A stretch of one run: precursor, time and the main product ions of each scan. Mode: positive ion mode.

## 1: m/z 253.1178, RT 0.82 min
97.0626 10
101.0584 26
139.0450 13
175.0885 14
181.1321 11
194.1564 8
219.2138 12
230.9457 12
234.1588 13
235.0006 15
235.1411 10
235.1991 11
253.1197 100

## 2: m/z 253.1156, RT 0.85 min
97.0645 22
139.0384 12
139.0549 20
165.1233 16
175.0779 19
181.0302 30
193.1613 22
195.1398 20
205.0123 21
205.0466 23
208.0604 36
211.0065 19
213.0422 21
219.1753 17
231.0333 25
236.1100 25
251.1278 23
253.1183 100

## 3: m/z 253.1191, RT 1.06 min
93.0838 9
112.0843 11
121.0392 9
137.9835 5
154.9934 9
163.1508 14
175.0802 9
176.0936 8
191.9754 5
204.9521 8
208.1089 15
210.0584 5
217.1014 7
235.1103 48
236.1096 11
249.2217 5
253.1159 100

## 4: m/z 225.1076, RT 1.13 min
114.9702 21
125.0784 19
127.0730 14
144.1138 12
164.0246 22
179.0447 14
186.0890 22
191.1432 12
205.0436 14
225.1107 100

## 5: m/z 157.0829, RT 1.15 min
141.0555 17
157.0846 100

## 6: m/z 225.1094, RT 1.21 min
99.0424 20
169.0800 18
178.1028 18
180.1043 19
191.1847 21
206.0917 35
207.1365 18
209.1563 21
211.0963 13
221.0101 18
225.1102 100

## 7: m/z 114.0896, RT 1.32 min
113.0604 26
114.0922 100

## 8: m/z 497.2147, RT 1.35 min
167.0815 9
206.0143 9
261.0576 16
285.1086 19
289.0700 18
309.0594 14
315.0257 19
319.1143 19
335.1927 11
337.0649 14
337.1069 100
337.3583 13
338.1063 19
339.1050 16
395.2001 19
415.1130 15
450.7197 11

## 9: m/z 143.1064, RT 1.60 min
83.0554 29
97.0957 31
125.0953 49
126.0960 26
143.1093 100

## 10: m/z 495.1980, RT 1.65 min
182.0767 18
211.1077 12
237.9833 9
267.1290 14
271.1344 14
276.0358 11
335.1054 12
336.8283 10
337.0221 8
337.1038 100
338.1200 26
340.3866 8
365.0301 22
366.8511 7
422.8707 11
423.9812 9
475.1370 8
479.1696 9

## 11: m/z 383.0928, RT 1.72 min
131.0707 22
181.0782 26
209.0696 18
211.1001 21
224.0995 29
225.1091 28
227.1297 23
244.0520 31
257.0285 26
303.0287 21
310.3069 5
321.1523 16
364.9764 19
367.2705 24
383.0954 100

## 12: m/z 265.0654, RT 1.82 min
115.1153 18
135.0794 25
172.9497 27
181.0540 16
181.0889 20
208.1031 22
211.0293 28
221.0748 17
223.0513 30
229.0877 18
229.1570 27
231.1513 20
246.2377 24
247.0634 27
247.1260 33
249.1462 22
265.0673 100

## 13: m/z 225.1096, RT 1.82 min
114.9616 21
149.0971 29
155.0702 15
203.9982 23
206.1227 17
207.1511 37
225.1088 100

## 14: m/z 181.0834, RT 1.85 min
93.0589 16
96.0508 11
125.0584 15
141.9607 18
148.9568 20
159.9673 17
165.0567 10
165.0969 25
168.1051 15
177.9833 18
181.0830 100

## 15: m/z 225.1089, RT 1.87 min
105.0733 21
121.1036 14
123.0797 21
139.1087 17
149.0988 18
151.1082 23
157.0881 13
183.0721 21
206.1028 13
207.0961 11
209.1273 29
209.1992 14
225.1123 100

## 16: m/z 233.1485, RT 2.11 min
109.1043 25
125.0918 25
126.1229 20
159.0561 26
172.1389 21
173.1175 31
175.1147 21
179.1060 24
197.1199 20
198.1249 15
199.0932 20
199.1325 23
215.0787 17
215.1254 14
217.0840 21
217.1045 15
218.9983 15
233.1479 100

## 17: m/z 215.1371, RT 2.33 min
85.0419 13
99.0305 18
107.0855 11
109.1001 14
155.1015 24
155.1250 9
156.1113 11
179.0821 12
180.1015 4
181.0837 10
198.1418 15
199.0989 10
199.1186 14
215.1391 100

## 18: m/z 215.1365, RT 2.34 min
91.0545 15
99.0701 17
109.1043 24
113.0586 20
139.0853 24
145.1053 22
155.1027 17
159.0788 17
181.0811 13
197.0808 12
197.1199 12
198.0970 19
198.1518 16
199.0933 22
215.1379 100

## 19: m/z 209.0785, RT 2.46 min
147.1202 23
149.0606 24
172.0633 27
191.1461 18
193.1087 29
196.0840 19
209.0819 100

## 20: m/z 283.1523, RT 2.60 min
125.0627 16
131.0411 14
135.0725 19
139.0533 16
139.0735 16
157.1155 18
160.1101 16
169.0539 15
183.0532 16
201.1355 19
208.0745 14
213.0157 16
213.1175 15
223.1376 17
265.1790 15
267.1558 26
268.1746 17
283.1497 100

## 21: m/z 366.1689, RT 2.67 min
115.1112 21
167.0713 23
173.1584 29
187.1527 27
195.1008 23
221.0840 26
233.1083 21
234.1216 100
235.1250 24
267.1647 21
289.0464 32
297.0681 22
303.1250 26
303.1900 21
320.1580 23
348.2092 27
349.1686 21
350.1443 22

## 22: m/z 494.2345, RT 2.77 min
127.0437 30
151.0410 59
169.1056 27
181.0621 27
208.0715 28
211.0766 43
237.0895 87
241.0879 37
249.1148 52
251.0927 31
269.0982 31
269.2354 31
277.1188 46
279.1393 100
295.0860 28
297.1448 40
313.1001 31
313.1472 41

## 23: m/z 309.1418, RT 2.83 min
117.0877 16
123.0789 22
138.9869 17
139.0499 19
159.1016 15
167.0793 16
167.1076 16
171.1191 17
175.0860 19
177.0361 22
182.0500 17
263.1118 16
275.1435 17
275.1799 20
281.0984 16
291.1499 19
307.1539 20
309.1435 100

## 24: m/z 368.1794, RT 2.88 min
91.0546 9
121.1037 9
125.0941 12
149.1149 11
163.0671 10
181.0891 13
188.0775 12
191.0002 13
218.1285 31
219.1305 11
224.9682 10
236.1407 100
237.1425 18
309.1761 10
333.1725 10
349.1948 10
351.1899 19
368.1792 31

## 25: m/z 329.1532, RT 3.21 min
137.9366 24
143.1017 25
151.1105 22
182.0763 25
187.1143 23
211.0784 24
215.1105 29
217.1570 25
266.0393 26
287.1226 22
295.0973 26
295.1623 24
295.1959 29
299.0928 22
313.1953 27
327.1771 29
327.2334 22
329.1568 100

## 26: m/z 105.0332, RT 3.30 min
104.9693 16
104.9938 12
105.0316 100
105.0775 11

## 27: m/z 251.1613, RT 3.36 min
117.0874 5
119.0893 9
155.1125 13
175.0830 9
183.0937 14
193.0394 13
193.1003 9
206.0857 11
206.1744 5
217.1191 8
217.1602 13
221.0069 6
233.1204 12
233.1508 11
235.1407 7
235.1804 11
248.1949 7
251.1607 100

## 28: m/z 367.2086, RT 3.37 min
99.0324 7
115.0791 6
141.0935 6
174.9486 7
183.0998 7
195.1063 7
233.1127 6
244.1268 7
251.1253 32
265.1633 7
267.1614 7
307.1564 8
309.1652 15
311.1601 8
326.1396 9
365.1395 20
365.2006 20
367.2079 100

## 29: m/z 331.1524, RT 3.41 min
121.0664 29
143.1066 29
149.0617 100
151.0764 25
161.1046 25
167.0686 25
209.1598 34
230.1199 29
231.1118 35
238.0569 25
249.0898 29
259.1562 33
271.0850 31
277.1849 35
284.0974 34
295.1865 43
296.1899 31
314.1461 40

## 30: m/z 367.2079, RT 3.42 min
103.0378 18
117.0702 20
119.0737 23
165.0873 26
195.0834 19
195.1013 19
251.1206 28
265.1358 19
267.1440 19
291.1561 25
295.1386 18
331.2085 23
332.1188 19
341.1032 18
349.1981 43
360.2212 19
365.1889 37
367.2093 100

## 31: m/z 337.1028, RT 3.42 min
107.0896 13
165.0924 15
165.1232 12
170.0809 14
176.0620 17
193.1196 19
221.0335 14
255.1610 16
259.0568 14
280.1736 14
303.1918 15
306.1604 22
314.0650 21
319.0787 15
321.0597 19
321.2024 15
335.1765 61
337.1039 100

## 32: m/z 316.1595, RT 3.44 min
117.0747 6
126.9452 6
149.0599 25
161.0972 9
185.0992 6
199.0713 6
211.0759 52
213.0931 9
223.0698 6
225.0906 30
237.0898 13
241.0869 8
251.1121 6
253.1246 6
255.1017 9
279.1388 100
280.1423 12
297.1488 22

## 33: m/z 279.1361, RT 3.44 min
132.1035 63
151.0643 54
167.0663 56
210.0675 48
210.1108 38
211.0681 50
211.0934 52
214.1570 37
219.0899 52
228.0975 60
232.1699 100
233.1724 40
237.0945 87
237.1608 37
239.1000 40
251.1089 42
258.1028 56
263.0793 52

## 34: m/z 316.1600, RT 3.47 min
107.0468 44
129.0566 28
149.0568 38
161.0924 27
163.0725 29
181.1133 27
191.1107 27
211.0781 59
225.0908 62
226.0902 27
227.1373 25
237.0882 43
243.1203 33
254.1702 34
279.1435 100
280.1478 43
297.1460 38
308.1507 33

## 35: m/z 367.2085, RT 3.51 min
91.0507 18
99.0384 16
101.0602 17
109.0502 16
132.0759 15
141.0911 13
170.0601 13
177.0569 16
189.1221 18
240.0120 13
245.1235 15
297.1092 20
301.2081 13
315.1706 15
321.1025 15
365.1359 26
365.1949 27
367.2072 100

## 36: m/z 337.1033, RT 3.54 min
93.0666 14
110.1008 20
111.0768 14
143.1042 14
169.0462 28
181.1158 14
195.0979 16
219.0248 19
222.0829 16
255.1070 14
263.1597 15
264.1169 15
299.1414 13
303.1953 15
319.1570 18
335.1831 32
335.2240 14
337.1035 100

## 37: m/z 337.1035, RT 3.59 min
91.0526 11
111.0789 12
123.0510 16
130.0650 14
135.1189 14
137.0961 16
159.0762 17
169.1188 15
190.1094 17
200.0723 12
270.2660 12
283.2053 13
299.1656 14
317.1182 29
325.1298 14
335.1142 17
335.1842 23
337.1029 100

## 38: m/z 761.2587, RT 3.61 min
167.0670 9
168.0793 8
181.0504 100
182.0511 15
207.0962 8
253.0756 8
283.1691 17
295.1011 8
309.1260 9
315.0955 9
325.0990 9
330.1089 10
343.1010 14
344.1096 13
385.1772 9
401.1668 12
422.1092 10
614.2462 11

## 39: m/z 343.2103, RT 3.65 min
93.0723 52
123.0952 29
137.0565 23
141.0910 25
143.1090 23
163.0770 100
164.0782 23
171.0719 26
177.0888 42
179.0686 32
193.0782 22
193.1224 25
195.1731 23
234.1097 25
265.0693 23
291.2019 27
309.2070 26
325.1513 23

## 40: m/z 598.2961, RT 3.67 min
113.0968 9
160.0752 11
163.0520 10
184.0734 100
185.0746 20
281.1349 11
301.1256 12
307.1631 10
381.1196 13
393.1566 9
406.2111 11
424.2194 11
449.6513 13
488.2275 10
536.2987 10
582.2889 9
595.3610 15
596.3429 14

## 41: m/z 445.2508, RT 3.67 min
149.0639 35
179.1011 28
201.1274 39
207.1366 30
217.0549 37
226.0629 31
233.0843 28
245.1364 41
249.1091 45
267.0648 30
293.1444 30
339.0765 32
402.2457 48
425.2496 48
427.1751 31
427.2343 49
443.2452 36
445.2557 100

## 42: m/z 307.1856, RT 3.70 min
113.0650 50
135.1145 52
145.0479 46
177.0970 52
178.0444 48
209.1593 54
213.1615 58
230.1233 58
231.1697 50
233.1572 52
235.1319 48
246.1570 48
261.1127 65
262.2209 48
263.0858 48
290.2136 94
291.1940 71
307.1842 100

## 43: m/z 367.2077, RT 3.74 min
102.0678 15
107.0883 19
109.0627 15
124.0449 19
153.0484 17
185.1177 21
189.0921 19
195.0991 100
252.0975 21
266.1404 17
289.1379 17
291.1971 25
310.1914 16
347.1834 16
365.1310 26
365.1882 22
365.2327 21
367.2060 73

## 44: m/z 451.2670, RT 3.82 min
98.0893 31
101.0582 29
111.0390 30
125.0650 27
131.0753 35
163.1585 32
175.0777 33
193.1002 31
203.1827 27
207.1448 29
291.0813 27
335.1452 31
340.0483 28
359.2277 29
413.2324 32
415.1763 55
449.2502 82
451.2694 100

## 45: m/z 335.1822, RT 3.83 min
123.0732 11
132.0830 12
150.0552 12
151.0791 12
167.0740 10
177.0890 9
213.0569 11
253.1645 9
289.2161 9
291.1600 11
299.2245 8
306.2131 17
315.1252 18
326.1149 12
333.1618 10
333.1873 12
333.2127 8
335.1820 100

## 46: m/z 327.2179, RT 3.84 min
175.0885 74
183.0428 63
189.1334 58
199.0907 84
205.0638 65
218.1889 72
230.0417 60
249.1917 60
263.1634 60
267.0577 77
273.1485 100
291.1940 91
293.2229 95
299.1143 65
301.1007 74
307.1967 60
325.1985 77
327.2181 65

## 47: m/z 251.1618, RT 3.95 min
99.0404 19
105.0326 17
115.1134 19
125.0963 23
133.0666 19
137.0985 11
151.1793 11
169.1240 19
175.1332 17
176.1361 22
206.0430 17
207.1393 14
213.9704 8
216.1140 18
216.1520 19
217.0430 19
233.1513 17
251.1601 100

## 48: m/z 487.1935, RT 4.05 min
101.0580 12
107.0498 19
145.1169 15
155.1048 12
177.0168 15
177.0575 12
178.0622 16
191.0697 23
233.0835 14
235.0914 14
261.1069 20
265.1400 14
276.1410 12
298.1427 13
325.1422 100
326.1452 13
417.2980 14
485.2309 14

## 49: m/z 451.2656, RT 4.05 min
209.0781 66
217.1275 22
222.1092 22
246.1386 25
251.1317 28
265.1368 30
296.1893 24
329.1055 22
335.1795 54
336.1854 33
393.2249 27
393.2524 25
413.6609 23
414.2165 32
431.2678 31
432.2830 22
449.2520 48
451.2663 100

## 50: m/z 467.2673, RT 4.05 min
91.0543 17
131.0842 19
164.0880 18
166.0633 17
190.0568 17
195.0669 17
198.1301 19
221.1545 17
235.1250 18
251.1260 42
252.1348 17
332.0855 25
361.1925 20
413.2681 17
449.3708 17
464.1437 17
465.2683 29
467.2688 100

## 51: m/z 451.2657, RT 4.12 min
106.0759 30
109.0293 28
111.0431 26
139.0499 26
173.0938 28
227.1446 30
251.1301 35
283.1581 27
293.1370 27
295.1418 28
302.1556 26
309.1663 64
341.1077 29
351.1433 27
355.1814 33
449.2476 45
449.2817 31
451.2642 100

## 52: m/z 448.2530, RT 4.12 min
75.0784 79
83.0499 61
147.1030 68
159.1238 73
163.0770 64
167.0788 59
178.0971 66
179.1111 79
189.1094 62
229.1359 55
231.0420 55
253.2050 75
258.2367 62
265.1404 100
275.1560 59
319.6693 61
412.2241 57
413.2184 84

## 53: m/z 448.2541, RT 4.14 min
155.1098 71
162.0692 62
163.0469 56
177.0991 81
183.1204 69
223.0899 65
233.0775 58
251.1218 83
275.1096 56
277.1415 71
335.1758 60
385.1765 58
389.1421 58
410.1893 58
411.2669 81
413.2108 100
414.2771 58
418.1897 81

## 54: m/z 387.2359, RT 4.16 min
125.0951 22
127.0730 19
139.0430 20
177.1232 22
189.1128 22
199.0286 22
245.0643 26
245.1485 20
246.1348 24
247.0887 21
267.0646 25
291.2140 20
319.0966 20
351.2220 20
355.1668 22
382.1540 25
385.2603 25
387.2349 100

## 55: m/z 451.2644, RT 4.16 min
95.0832 24
115.1133 22
177.1021 22
208.1091 19
232.1060 20
234.0640 21
235.0919 19
249.0742 19
251.1478 22
269.0952 20
284.1378 20
309.1626 20
335.2001 28
391.2204 19
433.2410 34
433.2849 23
449.2423 32
451.2658 100

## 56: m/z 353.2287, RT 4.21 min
119.0850 21
145.0885 20
149.1489 23
177.1260 16
179.1087 20
192.0971 20
221.0840 18
239.1029 31
244.1331 23
276.1748 17
297.2021 21
317.2176 35
335.2330 21
338.2113 30
339.7256 17
351.1829 21
351.2445 21
353.2282 100

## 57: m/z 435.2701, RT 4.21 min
155.1076 18
195.0953 19
202.1056 20
205.1235 17
209.1424 16
213.1090 18
235.0926 16
241.0500 18
255.1103 18
276.1185 19
302.2218 19
313.2117 24
317.1964 18
318.1547 17
330.1621 18
373.0986 19
433.2588 24
435.2717 100

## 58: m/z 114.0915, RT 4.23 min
114.0686 17
114.0907 100

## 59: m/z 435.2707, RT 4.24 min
93.0646 22
106.0800 21
114.0899 20
165.0872 27
167.0711 20
176.1147 21
181.1210 25
215.1486 29
223.0929 24
228.0868 23
233.1141 26
241.1424 23
341.2501 22
342.2036 24
361.1703 21
400.2278 22
433.2478 37
435.2717 100

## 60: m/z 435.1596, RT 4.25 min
95.0093 32
172.0656 37
183.0694 32
226.0898 32
236.0912 35
245.1373 100
246.1516 45
249.0897 35
307.1681 32
322.0308 32
327.0823 31
397.2257 44
399.2466 36
415.2322 73
417.1603 35
433.2203 43
433.2508 90
435.1622 98

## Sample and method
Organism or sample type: Homo sapiens
MS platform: maXis
Method: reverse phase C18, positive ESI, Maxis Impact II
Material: skin swab, upper back
Time: Week 12
Clinical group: healthy
Title: Lululemon clothes study
Tags: clothes, beauty
Accession: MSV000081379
